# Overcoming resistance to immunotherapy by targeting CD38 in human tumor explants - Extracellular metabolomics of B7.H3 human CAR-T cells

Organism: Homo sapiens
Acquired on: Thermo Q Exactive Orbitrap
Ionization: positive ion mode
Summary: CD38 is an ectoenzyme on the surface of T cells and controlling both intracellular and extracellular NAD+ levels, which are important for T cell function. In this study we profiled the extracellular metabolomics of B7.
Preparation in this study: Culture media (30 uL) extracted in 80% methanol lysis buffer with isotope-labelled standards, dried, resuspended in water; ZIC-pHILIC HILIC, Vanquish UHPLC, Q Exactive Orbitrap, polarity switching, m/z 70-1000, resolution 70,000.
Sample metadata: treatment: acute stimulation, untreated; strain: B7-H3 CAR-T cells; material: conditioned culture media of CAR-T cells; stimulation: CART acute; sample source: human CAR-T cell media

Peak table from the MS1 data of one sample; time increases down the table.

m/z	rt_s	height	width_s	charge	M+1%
154.990	19	3.4e5	8	-	-
172.133	20	3.0e6	104	-	-
207.018	20	4.8e5	112	-	-
85.076	36	1.2e6	5	-	-
103.087	36	7.6e5	5	-	-
85.076	45	1.3e6	5	-	-
103.087	45	6.4e5	5	-	-
137.082	56	3.0e6	6	1	7
140.082	56	2.7e6	6	-	-
101.071	56	2.0e6	5	-	-
125.082	56	2.0e6	6	-	-
97.076	56	1.8e6	5	-	-
110.071	56	1.8e6	6	1	6
151.098	56	1.7e6	6	-	-
154.098	56	1.4e6	8	-	-
179.093	56	1.3e6	12	1	9
193.109	56	9.4e5	8	-	-
123.067	56	8.9e5	6	-	-
139.098	56	8.7e5	6	-	-
170.093	56	8.6e5	6	-	-
117.066	56	8.6e5	5	-	-
167.093	56	8.4e5	13	-	-
155.093	56	8.3e5	6	-	-
85.076	56	7.8e5	5	-	-
181.109	56	7.8e5	6	-	-
175.098	56	7.7e5	7	-	-
145.097	56	7.1e5	5	-	-
141.077	56	7.1e5	5	-	-
126.103	56	7.1e5	6	-	-
164.093	56	7.0e5	8	-	-
202.109	56	6.8e5	7	-	-
150.103	56	6.8e5	7	-	-
115.087	56	6.7e5	6	-	-
169.109	56	6.6e5	6	-	-
220.119	56	6.2e5	6	-	-
177.114	56	5.5e5	20	-	-
194.104	56	5.3e5	10	-	-
103.087	56	5.3e5	5	-	-
206.104	56	5.3e5	7	-	-
205.109	56	5.1e5	8	-	-
